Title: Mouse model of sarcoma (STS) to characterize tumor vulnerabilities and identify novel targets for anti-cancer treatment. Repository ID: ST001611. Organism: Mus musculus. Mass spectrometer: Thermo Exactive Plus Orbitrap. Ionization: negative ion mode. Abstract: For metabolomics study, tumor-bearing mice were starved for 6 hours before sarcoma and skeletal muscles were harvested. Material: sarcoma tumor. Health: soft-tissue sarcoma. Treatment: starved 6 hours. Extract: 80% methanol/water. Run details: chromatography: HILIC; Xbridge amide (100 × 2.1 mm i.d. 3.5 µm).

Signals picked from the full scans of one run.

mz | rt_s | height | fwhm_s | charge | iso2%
168.078 | 505 | 3.7e6 | 7 | 1 | -
240.112 | 505 | 3.6e6 | 7 | - | -
501.219 | 505 | 2.2e6 | 6 | 1 | -
321.118 | 505 | 2.0e6 | 8 | 1 | -
195.125 | 505 | 1.5e6 | 7 | 1 | -
112.052 | 505 | 9.4e5 | 32 | - | -
166.099 | 505 | 8.3e5 | 7 | 1 | -
743.287 | 506 | 2.5e6 | 6 | 1 | 10
274.177 | 506 | 5.7e5 | 7 | 1 | -
359.074 | 506 | 5.5e5 | 9 | 1 | -
503.161 | 507 | 2.3e6 | 6 | 1 | 4
563.184 | 507 | 1.6e6 | 7 | 1 | 7
341.109 | 507 | 9.7e5 | 6 | 1 | -
161.046 | 507 | 7.6e5 | 6 | - | -
261.097 | 507 | 7.1e5 | 9 | 1 | -
232.071 | 507 | 5.7e5 | 9 | - | -
601.139 | 507 | 4.9e5 | 7 | 1 | -
383.120 | 507 | 4.6e5 | 6 | 1 | -
203.104 | 512 | 1.2e6 | 7 | 1 | -
174.993 | 519 | 4.5e5 | 23 | - | -
665.217 | 521 | 2.3e6 | 7 | 1 | 8
236.861 | 532 | 8.4e5 | 5 | - | -
350.870 | 534 | 8.0e5 | 5 | - | -
252.893 | 534 | 6.5e5 | 5 | - | -
194.947 | 534 | 6.4e5 | 24 | - | -
192.958 | 534 | 4.7e5 | 5 | - | -
278.929 | 534 | 3.5e5 | 5 | - | -
330.880 | 535 | 8.2e5 | 22 | 1 | 22
448.847 | 535 | 5.0e5 | 5 | - | -
590.833 | 536 | 1.1e6 | 19 | - | -
312.933 | 536 | 9.9e5 | 21 | - | -
588.835 | 537 | 2.4e6 | 19 | - | -
550.877 | 537 | 7.3e5 | 19 | 1 | -
428.857 | 537 | 5.4e5 | 21 | - | -
409.915 | 537 | 5.3e5 | 20 | - | -
142.975 | 538 | 1.3e6 | 21 | 1 | 9
156.984 | 538 | 1.0e6 | 17 | - | -
784.793 | 539 | 2.4e6 | 14 | 1 | 60
606.863 | 539 | 9.6e5 | 15 | - | -
338.930 | 539 | 7.8e5 | 14 | 1 | 19
436.907 | 539 | 6.3e5 | 16 | 1 | 30
532.925 | 539 | 4.8e5 | 14 | 1 | 27
886.769 | 539 | 4.2e5 | 10 | 1 | -
156.991 | 540 | 1.3e8 | 17 | 1 | 8
352.945 | 540 | 3.8e7 | 14 | 1 | 20
450.922 | 540 | 2.9e7 | 13 | 1 | 29
254.968 | 540 | 1.6e7 | 15 | 1 | 15
548.898 | 540 | 1.5e7 | 10 | 1 | 36
646.878 | 540 | 1.0e7 | 10 | 1 | 43
744.856 | 540 | 4.6e6 | 9 | 1 | 54
506.888 | 540 | 3.9e6 | 19 | - | -
686.815 | 540 | 3.4e6 | 15 | 1 | 51
842.836 | 540 | 2.4e6 | 9 | 1 | 60
882.770 | 540 | 1.9e6 | 13 | 1 | 68
980.748 | 540 | 1.3e6 | 13 | 1 | 81
604.866 | 540 | 1.3e6 | 17 | - | -
940.814 | 540 | 1.1e6 | 9 | 1 | 72
454.918 | 540 | 9.1e5 | 12 | 1 | 5
650.876 | 540 | 7.8e5 | 9 | 1 | 9
552.896 | 540 | 7.6e5 | 10 | 1 | 8
452.902 | 540 | 5.9e5 | 20 | - | -
748.855 | 540 | 5.8e5 | 9 | 1 | 14
356.940 | 540 | 5.6e5 | 14 | 1 | -
534.883 | 540 | 4.7e5 | 14 | 1 | 36
846.833 | 540 | 4.4e5 | 9 | 1 | 17
735.803 | 540 | 4.0e5 | 9 | - | -
984.745 | 540 | 3.5e5 | 9 | 1 | 28
508.886 | 542 | 1.6e6 | 19 | 1 | 17
736.802 | 542 | 4.4e5 | 13 | 1 | 24
408.912 | 544 | 6.1e6 | 20 | - | -
410.910 | 544 | 1.8e6 | 20 | - | -
507.892 | 544 | 5.4e5 | 17 | - | -
690.814 | 544 | 3.6e5 | 16 | - | -
310.935 | 547 | 4.3e6 | 21 | 1 | -
112.052 | 547 | 4.5e5 | 40 | 1 | -
490.857 | 549 | 2.0e6 | 21 | 1 | 35
158.970 | 549 | 1.5e6 | 22 | - | -
114.980 | 549 | 1.3e6 | 24 | 1 | 9
644.803 | 549 | 4.3e5 | 21 | 1 | 55
392.880 | 550 | 3.2e6 | 12 | 1 | 28
212.957 | 550 | 8.1e5 | 22 | 1 | 17
546.823 | 550 | 3.8e5 | 11 | 1 | 58
294.903 | 551 | 3.4e6 | 11 | 1 | 21
448.847 | 551 | 5.4e5 | 9 | 1 | 41
350.870 | 552 | 8.1e5 | 8 | 1 | 31
252.893 | 552 | 6.5e5 | 7 | - | -
192.958 | 552 | 4.3e5 | 10 | - | -
236.861 | 552 | 4.2e5 | 5 | - | -
154.062 | 553 | 1.8e6 | 8 | 1 | -
336.971 | 555 | 2.0e6 | 6 | 1 | 14
278.929 | 555 | 1.9e6 | 5 | - | -
376.907 | 555 | 1.3e6 | 5 | - | -
392.938 | 555 | 1.2e6 | 5 | - | -
434.948 | 555 | 1.1e6 | 5 | 1 | 19
294.961 | 555 | 1.1e6 | 5 | - | -
474.883 | 555 | 5.2e5 | 4 | - | -
236.919 | 555 | 4.9e5 | 5 | - | -
334.896 | 555 | 4.7e5 | 4 | - | -
490.914 | 555 | 4.6e5 | 6 | - | -
238.994 | 556 | 2.4e6 | 6 | 1 | 6
262.955 | 556 | 2.2e6 | 6 | - | -
418.974 | 556 | 1.9e6 | 6 | 1 | 14
376.964 | 556 | 1.4e6 | 5 | - | -
278.987 | 556 | 1.4e6 | 6 | 1 | -
360.933 | 556 | 1.2e6 | 5 | - | -
442.936 | 556 | 8.0e5 | 4 | - | -
196.983 | 556 | 5.9e5 | 5 | - | -
220.945 | 556 | 4.8e5 | 5 | - | -
302.948 | 556 | 4.5e5 | 5 | - | -
516.951 | 556 | 4.5e5 | 6 | - | -
474.941 | 556 | 4.4e5 | 5 | - | -
622.918 | 556 | 3.9e5 | 4 | - | -
320.997 | 557 | 5.0e6 | 8 | 1 | 6
360.990 | 557 | 2.7e6 | 9 | 1 | 9
344.959 | 557 | 1.6e6 | 6 | 1 | -
426.962 | 557 | 1.5e6 | 15 | 1 | 7
500.977 | 557 | 9.4e5 | 6 | 1 | 13
458.967 | 557 | 8.6e5 | 5 | - | -
582.981 | 557 | 7.4e5 | 7 | 1 | 15
606.942 | 557 | 7.1e5 | 6 | 1 | -
524.938 | 557 | 6.5e5 | 5 | - | -
384.951 | 557 | 4.1e5 | 6 | - | -
403.000 | 558 | 5.6e6 | 9 | 1 | 6
485.003 | 558 | 3.7e6 | 8 | 1 | 8
442.993 | 558 | 1.8e6 | 13 | 1 | 10
508.964 | 558 | 1.3e6 | 13 | 1 | 7
590.968 | 558 | 1.3e6 | 12 | 1 | 10
524.995 | 558 | 8.9e5 | 10 | 1 | 17
664.986 | 558 | 5.1e5 | 7 | 1 | 13
630.962 | 558 | 4.6e5 | 14 | 1 | 31
688.948 | 558 | 4.2e5 | 7 | 1 | -
466.954 | 558 | 4.1e5 | 16 | - | -
548.956 | 558 | 3.9e5 | 15 | 1 | -
746.990 | 558 | 3.9e5 | 8 | - | -
770.953 | 558 | 3.7e5 | 6 | - | -
141.017 | 559 | 1.6e8 | 14 | 1 | 1
223.020 | 559 | 2.4e7 | 13 | 1 | 1
263.013 | 559 | 4.6e6 | 15 | 1 | 4
567.007 | 559 | 2.6e6 | 9 | 1 | 9
127.001 | 559 | 1.9e6 | 18 | - | -
649.012 | 559 | 1.7e6 | 9 | 1 | 10
672.973 | 559 | 1.0e6 | 9 | 1 | 10
731.016 | 559 | 9.8e5 | 7 | 1 | -
754.979 | 559 | 7.8e5 | 8 | 1 | 12
836.983 | 559 | 5.9e5 | 8 | 1 | -
813.019 | 559 | 4.3e5 | 8 | 1 | -
918.985 | 559 | 4.2e5 | 7 | 1 | -
209.004 | 559 | 4.0e5 | 14 | - | -
712.966 | 559 | 4.0e5 | 13 | 1 | 34
305.023 | 560 | 3.7e7 | 10 | 1 | 2
364.961 | 560 | 5.8e5 | 15 | - | -
879.049 | 560 | 3.7e5 | 6 | - | -
387.026 | 562 | 2.8e7 | 10 | 1 | 2
469.029 | 562 | 1.3e7 | 9 | 1 | 3
345.016 | 562 | 9.9e6 | 13 | 1 | 7
551.032 | 562 | 7.2e6 | 8 | 1 | 4
427.019 | 562 | 4.7e6 | 12 | 1 | 7
410.988 | 562 | 4.6e6 | 13 | 1 | 3
633.038 | 562 | 3.8e6 | 8 | 1 | 4
492.990 | 562 | 3.2e6 | 12 | 1 | 3
574.995 | 562 | 2.9e6 | 10 | 1 | 4
509.022 | 562 | 2.4e6 | 10 | 1 | 13
656.999 | 562 | 2.0e6 | 9 | 1 | 5
715.042 | 562 | 2.0e6 | 8 | 1 | 6
739.003 | 562 | 1.4e6 | 9 | 1 | 5
141.012 | 562 | 1.1e6 | 12 | - | -
614.988 | 562 | 9.0e5 | 12 | 1 | 10
373.011 | 562 | 9.0e5 | 12 | 1 | -
821.007 | 562 | 8.8e5 | 7 | 1 | -
291.008 | 562 | 8.3e5 | 13 | 1 | -
797.046 | 562 | 7.9e5 | 8 | 1 | -
591.025 | 562 | 5.9e5 | 10 | 1 | 38
680.962 | 562 | 5.8e5 | 12 | 1 | 11
696.992 | 562 | 5.8e5 | 10 | 1 | -
903.011 | 562 | 5.5e5 | 7 | 1 | -
762.966 | 562 | 5.0e5 | 10 | 1 | -
844.970 | 562 | 4.5e5 | 9 | 1 | -
537.016 | 562 | 3.6e5 | 10 | 1 | -
532.983 | 563 | 9.4e5 | 13 | 1 | 12
455.014 | 563 | 5.3e5 | 10 | 1 | -
598.955 | 563 | 4.2e5 | 15 | - | -
181.009 | 566 | 4.3e6 | 19 | - | -
328.985 | 566 | 4.0e6 | 16 | 1 | 2
246.981 | 567 | 5.2e6 | 19 | 1 | 2
368.977 | 567 | 1.2e6 | 15 | 1 | 11
450.980 | 567 | 9.5e5 | 14 | 1 | 16
282.958 | 567 | 8.4e5 | 16 | 1 | -
178.973 | 567 | 6.2e5 | 25 | 1 | -
352.946 | 567 | 3.7e5 | 11 | - | -
286.974 | 568 | 1.2e6 | 14 | 1 | 10
204.971 | 571 | 1.3e6 | 13 | 1 | 6
176.984 | 572 | 7.1e5 | 18 | 1 | 4
270.942 | 572 | 4.4e5 | 10 | 1 | -
154.062 | 573 | 1.6e6 | 29 | 1 | -
220.945 | 573 | 4.1e5 | 13 | 1 | 6
134.047 | 587 | 7.1e5 | 44 | 1 | -
159.114 | 634 | 3.6e5 | 12 | 1 | -
227.101 | 635 | 5.1e5 | 14 | 1 | -
133.014 | 635 | 3.5e5 | 30 | 1 | -
145.098 | 637 | 2.6e7 | 16 | 1 | -
313.186 | 637 | 4.0e5 | 13 | 1 | -
131.083 | 642 | 2.7e6 | 17 | 1 | 1
173.104 | 643 | 7.2e6 | 17 | 1 | -
124.007 | 711 | 4.8e5 | 6 | - | -
